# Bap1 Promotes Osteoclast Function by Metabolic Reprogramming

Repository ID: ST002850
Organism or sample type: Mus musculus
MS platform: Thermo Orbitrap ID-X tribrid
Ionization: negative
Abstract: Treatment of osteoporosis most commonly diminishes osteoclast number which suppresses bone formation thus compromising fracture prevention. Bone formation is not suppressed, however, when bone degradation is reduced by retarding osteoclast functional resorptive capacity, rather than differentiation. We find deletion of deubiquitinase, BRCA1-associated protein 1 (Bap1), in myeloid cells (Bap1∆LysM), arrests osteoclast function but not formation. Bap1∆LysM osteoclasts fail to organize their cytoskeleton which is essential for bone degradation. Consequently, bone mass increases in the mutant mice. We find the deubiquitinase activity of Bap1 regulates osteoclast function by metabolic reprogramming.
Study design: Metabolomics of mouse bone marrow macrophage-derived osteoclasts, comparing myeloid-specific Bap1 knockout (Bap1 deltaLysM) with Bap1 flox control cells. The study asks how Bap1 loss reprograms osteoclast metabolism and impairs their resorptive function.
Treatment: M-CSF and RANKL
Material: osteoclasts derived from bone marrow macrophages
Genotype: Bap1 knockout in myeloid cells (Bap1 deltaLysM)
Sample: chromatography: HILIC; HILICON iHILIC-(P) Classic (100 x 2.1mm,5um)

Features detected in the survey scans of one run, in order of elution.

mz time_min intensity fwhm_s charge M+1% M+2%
534.186 2.50 2.3e4 12 1 23 -
637.163 2.50 8.0e3 14 - - -
133.583 2.50 2.1e3 12 - - -
303.069 2.50 2.0e3 14 - - -
133.040 2.50 1.8e3 17 - - -
134.513 2.50 1.7e3 12 - - -
256.059 2.50 1.7e3 25 - - -
165.040 2.50 1.2e3 30 - - -
395.130 2.53 2.8e4 19 - - -
541.175 2.53 2.8e4 14 1 26 -
541.168 2.53 2.4e4 16 1 24 -
130.931 2.53 2.2e4 7 - - -
346.016 2.53 1.6e4 12 1 13 95
288.071 2.53 1.4e4 19 - - -
91.040 2.53 1.1e4 7 - - -
114.020 2.53 8.3e3 28 - - -
585.345 2.53 6.8e3 12 - - -
540.172 2.53 6.0e3 12 - - -
637.154 2.53 5.4e3 14 1 58 -
413.143 2.53 4.8e3 14 - - -
636.167 2.53 4.0e3 14 - - -
477.174 2.53 3.8e3 14 - - -
213.973 2.53 3.7e3 10 - - -
299.202 2.53 3.3e3 10 - - -
366.012 2.53 3.2e3 16 - - -
310.092 2.53 2.9e3 10 - - -
267.087 2.53 1.9e3 10 - - -
225.055 2.53 1.6e3 30 - - -
115.940 2.53 1.4e3 21 - - -
184.098 2.53 1.3e3 27 - - -
348.093 2.53 1.2e3 17 - - -
102.020 2.56 2.0e4 9 - - -
312.095 2.56 1.9e4 16 1 14 -
540.179 2.56 7.2e3 14 - - -
555.163 2.56 5.3e3 9 - - -
308.116 2.56 4.9e3 12 - - -
331.077 2.56 4.3e3 9 - - -
366.016 2.56 3.9e3 14 - - -
69.009 2.56 3.9e3 19 - - -
477.180 2.56 3.7e3 19 - - -
315.082 2.56 3.4e3 17 - - -
197.043 2.56 3.3e3 12 - - -
449.041 2.56 3.2e3 12 - - -
585.337 2.56 2.3e3 32 - - -
133.051 2.56 2.1e3 58 - - -
95.050 2.56 1.7e3 18 - - -
293.176 2.59 1.8e4 16 - - -
288.072 2.59 1.1e4 12 - - -
329.085 2.59 7.7e3 12 - - -
147.030 2.59 7.2e3 48 - - -
304.063 2.59 6.4e3 14 - - -
141.020 2.59 4.3e3 14 - - -
215.971 2.59 3.4e3 9 - - -
404.035 2.59 3.2e3 10 - - -
326.056 2.59 3.0e3 16 - - -
370.064 2.59 2.4e3 21 - - -
104.035 2.59 1.6e3 28 - - -
136.991 2.59 1.5e3 41 - - -
219.078 2.59 1.2e3 18 - - -
91.040 2.61 2.7e4 11 - - -
342.096 2.61 3.1e3 28 - - -
723.128 2.61 2.7e3 9 - - -
87.003 2.61 2.5e3 58 - - -
151.061 2.61 2.5e3 11 - - -
136.077 2.61 2.3e3 79 - - -
139.076 2.61 1.9e3 45 - - -
100.926 2.61 1.8e3 42 - - -
117.036 2.61 1.5e3 12 - - -
75.009 2.64 2.2e4 10 - - -
448.043 2.64 9.7e3 25 - - -
145.050 2.64 8.7e3 73 - - -
447.047 2.64 3.1e3 9 - - -
460.177 2.64 2.3e3 23 - - -
148.061 2.64 1.9e3 21 - - -
131.071 2.64 1.9e3 40 - - -
271.119 2.64 1.7e3 31 - - -
140.046 2.64 1.3e3 18 - - -
141.020 2.67 2.3e3 11 - - -
331.078 2.67 1.7e3 9 - - -
194.906 2.70 3.7e4 12 - - -
75.009 2.70 1.4e4 5 - - -
138.987 2.70 2.0e3 33 - - -
172.958 2.73 9.6e3 25 - - -
595.145 2.73 2.3e3 11 - - -
195.044 2.73 1.7e3 39 - - -
78.967 2.73 1.5e3 23 - - -
130.931 2.76 2.8e4 27 - - -
251.079 2.76 2.3e4 13 1 11 12
99.020 2.76 1.4e4 9 - - -
117.929 2.76 8.7e3 77 - - -
306.058 2.76 7.8e3 11 - - -
372.104 2.76 3.7e3 7 - - -
425.011 2.76 3.5e3 11 - - -
518.148 2.76 3.4e3 9 - - -
303.083 2.76 2.8e3 18 - - -
199.097 2.76 2.3e3 54 - - -
273.883 2.76 1.7e3 13 - - -
237.092 2.76 1.7e3 38 - - -
137.061 2.76 1.6e3 29 - - -
344.034 2.76 1.6e3 12 - - -
84.028 2.76 1.5e3 27 - - -
156.946 2.76 1.5e3 13 - - -
152.072 2.76 1.4e3 22 - - -
148.924 2.76 1.2e3 16 - - -
91.030 2.79 2.9e4 88 - - -
75.009 2.79 1.5e4 31 - - -
324.987 2.79 1.1e4 15 - - -
110.025 2.79 1.1e4 20 - - -
322.988 2.79 1.1e4 15 - - -
300.040 2.79 6.2e3 51 - - -
272.883 2.79 5.6e3 16 - - -
286.068 2.79 4.1e3 13 - - -
118.927 2.79 3.0e3 13 - - -
140.035 2.79 2.9e3 20 - - -
152.035 2.79 2.5e3 22 - - -
235.954 2.79 2.4e3 47 - - -
179.054 2.79 1.3e3 29 - - -
136.892 2.82 3.9e4 6 - - -
116.934 2.82 1.8e4 15 - - -
99.020 2.82 1.6e4 15 - - -
99.926 2.82 1.3e4 26 - - -
305.019 2.82 1.3e4 11 - - -
187.098 2.82 1.2e4 37 1 8 -
245.078 2.82 2.9e3 7 - - -
94.013 2.82 2.2e3 31 - - -
254.698 2.82 1.9e3 36 - - -
159.103 2.82 1.5e3 9 - - -
229.145 2.82 1.2e3 17 - - -
98.967 2.86 3.1e4 7 - - -
98.025 2.86 2.0e4 35 - - -
80.917 2.86 1.9e4 9 - - -
96.977 2.86 1.9e4 18 - - -
135.895 2.86 1.8e4 7 - - -
196.065 2.86 8.7e3 7 - - -
136.863 2.86 3.2e3 11 - - -
200.056 2.86 3.1e3 13 - - -
390.115 2.86 2.5e3 15 - - -
383.012 2.86 2.1e3 13 - - -
108.020 2.86 1.6e3 26 - - -
595.136 2.86 1.6e3 11 - - -
151.043 2.86 1.4e3 31 - - -
133.066 2.86 1.2e3 23 - - -
280.037 2.86 1.2e3 13 - - -
156.057 2.86 1.2e3 27 - - -
114.936 2.89 3.7e4 11 - - -
195.906 2.89 8.6e3 24 - - -
103.015 2.89 2.8e3 22 - - -
192.911 2.89 2.4e3 31 - - -
172.021 2.89 1.5e3 22 - - -
342.566 2.89 1.3e3 20 - - -
76.970 2.92 3.4e4 18 - - -
94.980 2.92 3.0e4 11 - - -
126.905 2.92 1.4e4 22 - - -
167.837 2.92 7.1e3 24 - - -
169.834 2.92 6.1e3 27 - - -
440.872 2.92 2.6e3 22 - - -
281.055 2.92 2.4e3 17 - - -
252.884 2.92 2.4e3 26 - - -
285.271 2.92 1.7e3 13 - - -
196.903 2.92 1.5e3 33 - - -
80.917 2.95 1.3e4 22 - - -
170.024 2.95 4.3e3 24 - - -
130.041 2.95 3.7e3 54 - - -
74.962 2.95 2.4e3 40 - - -
254.882 2.95 2.3e3 33 - - -
171.832 2.95 2.1e3 38 - - -
199.061 2.95 1.9e3 46 - - -
172.842 2.95 1.8e3 15 - - -
99.009 2.95 1.8e3 24 - - -
133.992 2.95 1.4e3 26 - - -
169.062 2.95 1.4e3 9 - - -
93.009 2.98 3.3e4 62 - - -
135.895 2.98 3.1e4 13 - - -
74.025 2.98 1.9e4 98 - - -
116.934 2.98 1.6e4 31 - - -
137.892 2.98 8.4e3 56 - - -
147.030 2.98 8.0e3 40 - - -
244.094 2.98 4.7e3 31 - - -
171.831 2.98 2.1e3 26 - - -
134.898 2.98 1.6e3 18 - - -
120.045 2.98 1.4e3 26 - - -
153.092 2.98 1.4e3 16 - - -
164.012 3.01 8.2e3 29 - - -
241.108 3.01 2.7e3 42 - - -
193.072 3.01 2.6e3 15 - - -
185.155 3.01 2.1e3 33 - - -
227.093 3.01 2.1e3 46 - - -
138.056 3.01 2.0e3 49 - - -
153.868 3.01 2.0e3 44 - - -
172.063 3.01 1.9e3 17 - - -
229.072 3.01 1.8e3 47 - - -
242.961 3.01 1.3e3 15 - - -
203.056 3.01 1.2e3 20 - - -
112.052 3.04 2.8e4 29 - - -
132.900 3.04 1.2e4 56 - - -
229.049 3.04 4.9e3 22 - - -
136.863 3.04 4.8e3 11 - - -
153.007 3.04 3.0e3 22 - - -
440.873 3.04 2.9e3 31 - - -
288.909 3.04 2.4e3 38 - - -
